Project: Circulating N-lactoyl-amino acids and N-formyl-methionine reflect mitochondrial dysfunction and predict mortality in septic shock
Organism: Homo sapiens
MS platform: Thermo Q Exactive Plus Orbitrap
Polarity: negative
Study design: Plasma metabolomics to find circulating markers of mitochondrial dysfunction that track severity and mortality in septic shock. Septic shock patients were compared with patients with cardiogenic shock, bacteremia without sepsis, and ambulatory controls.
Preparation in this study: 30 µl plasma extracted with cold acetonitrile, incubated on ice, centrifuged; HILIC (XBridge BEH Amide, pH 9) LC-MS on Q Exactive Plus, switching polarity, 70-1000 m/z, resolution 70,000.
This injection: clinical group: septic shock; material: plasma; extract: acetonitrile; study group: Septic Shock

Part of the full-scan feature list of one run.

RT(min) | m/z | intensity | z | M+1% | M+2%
4.78 | 122.000 | 2.7e5 | - | - | -
4.78 | 466.206 | 2.6e5 | - | - | -
4.78 | 140.023 | 2.4e5 | - | - | -
4.78 | 322.065 | 2.4e5 | - | - | -
4.78 | 211.002 | 2.0e5 | - | - | -
4.78 | 166.003 | 1.8e5 | - | - | -
4.78 | 305.039 | 1.5e5 | - | - | -
4.78 | 383.123 | 1.2e5 | - | - | -
4.78 | 202.049 | 1.1e5 | - | - | -
4.78 | 493.136 | 8.9e4 | - | - | -
4.78 | 107.050 | 7.9e4 | - | - | -
4.78 | 92.975 | 7.1e4 | - | - | -
4.78 | 181.064 | 7.0e4 | - | - | -
4.78 | 401.062 | 7.0e4 | - | - | -
4.78 | 481.158 | 6.9e4 | - | - | -
4.78 | 208.062 | 5.7e4 | - | - | -
4.78 | 267.010 | 5.7e4 | - | - | -
4.78 | 93.035 | 5.6e4 | - | - | -
4.78 | 119.050 | 5.1e4 | - | - | -
4.78 | 405.105 | 4.3e4 | - | - | -
4.78 | 158.939 | 4.0e4 | - | - | -
4.78 | 396.120 | 3.9e4 | - | - | -
4.78 | 565.302 | 3.7e4 | - | - | -
4.78 | 278.044 | 3.4e4 | - | - | -
4.80 | 365.071 | 1.1e6 | 1 | 9 | -
4.80 | 592.075 | 8.0e5 | 1 | 19 | -
4.80 | 385.088 | 6.2e5 | 1 | 17 | -
4.80 | 262.070 | 4.2e5 | 1 | 16 | -
4.80 | 360.130 | 4.1e5 | 1 | 14 | -
4.80 | 163.061 | 3.4e5 | - | - | -
4.80 | 403.027 | 2.7e5 | - | - | -
4.80 | 525.190 | 2.5e5 | 2 | 66 | -
4.80 | 608.049 | 1.8e5 | - | - | -
4.80 | 163.040 | 1.7e5 | - | - | -
4.80 | 590.109 | 1.7e5 | - | - | -
4.80 | 541.266 | 1.5e5 | - | - | -
4.80 | 797.096 | 1.5e5 | - | - | -
4.80 | 324.073 | 1.4e5 | 1 | 24 | -
4.80 | 397.116 | 1.3e5 | - | - | -
4.80 | 74.025 | 1.3e5 | - | - | -
4.80 | 146.025 | 9.1e4 | - | - | -
4.80 | 238.025 | 6.2e4 | - | - | -
4.80 | 281.957 | 6.0e4 | - | - | -
4.80 | 467.091 | 5.9e4 | - | - | -
4.80 | 180.701 | 5.4e4 | - | - | -
4.80 | 327.070 | 4.5e4 | - | - | -
4.80 | 166.013 | 4.3e4 | - | - | -
4.80 | 209.046 | 4.2e4 | - | - | -
4.80 | 373.044 | 3.8e4 | - | - | -
4.82 | 217.083 | 3.3e5 | - | - | -
4.82 | 510.142 | 1.9e5 | - | - | -
4.82 | 324.094 | 1.2e5 | - | - | -
4.82 | 339.056 | 1.0e5 | - | - | -
4.82 | 469.056 | 8.9e4 | - | - | -
4.82 | 307.084 | 8.5e4 | - | - | -
4.82 | 122.025 | 8.4e4 | - | - | -
4.82 | 409.035 | 8.1e4 | - | - | -
4.82 | 484.173 | 7.8e4 | - | - | -
4.82 | 171.066 | 7.7e4 | - | - | -
4.82 | 136.040 | 6.5e4 | - | - | -
4.82 | 165.011 | 5.8e4 | - | - | -
4.82 | 88.988 | 5.2e4 | - | - | -
4.82 | 198.992 | 4.6e4 | - | - | -
4.82 | 183.379 | 4.5e4 | - | - | -
4.82 | 277.074 | 4.4e4 | - | - | -
4.82 | 114.936 | 3.7e4 | - | - | -
4.82 | 294.102 | 3.4e4 | - | - | -
4.84 | 264.035 | 5.1e5 | 1 | 7 | -
4.84 | 165.023 | 4.1e5 | - | - | -
4.84 | 181.948 | 2.1e5 | - | - | -
4.84 | 239.991 | 1.9e5 | - | - | -
4.84 | 495.151 | 1.5e5 | - | - | -
4.84 | 338.089 | 1.3e5 | - | - | -
4.84 | 445.012 | 9.8e4 | - | - | -
4.84 | 236.060 | 8.4e4 | - | - | -
4.84 | 241.988 | 7.4e4 | - | - | -
4.84 | 346.038 | 4.9e4 | - | - | -
4.84 | 181.000 | 4.2e4 | - | - | -
4.86 | 339.092 | 3.8e5 | - | - | -
4.86 | 534.050 | 3.2e5 | - | - | -
4.86 | 189.088 | 2.1e5 | - | - | -
4.86 | 134.028 | 1.9e5 | - | - | -
4.86 | 152.996 | 1.3e5 | - | - | -
4.86 | 525.155 | 8.9e4 | - | - | -
4.86 | 106.041 | 7.9e4 | - | - | -
4.86 | 200.969 | 7.6e4 | - | - | -
4.86 | 187.036 | 7.3e4 | - | - | -
4.86 | 369.110 | 7.1e4 | - | - | -
4.86 | 331.024 | 5.7e4 | - | - | -
4.86 | 159.066 | 5.2e4 | - | - | -
4.86 | 119.045 | 4.6e4 | - | - | -
4.86 | 199.059 | 4.3e4 | - | - | -
4.88 | 366.109 | 6.7e5 | - | - | -
4.88 | 476.025 | 3.9e5 | - | - | -
4.88 | 198.075 | 2.2e5 | - | - | -
4.88 | 497.167 | 1.9e5 | - | - | -
4.88 | 188.093 | 1.6e5 | - | - | -
4.88 | 204.088 | 1.2e5 | - | - | -
4.88 | 215.104 | 1.1e5 | - | - | -
4.88 | 194.906 | 1.1e5 | - | - | -
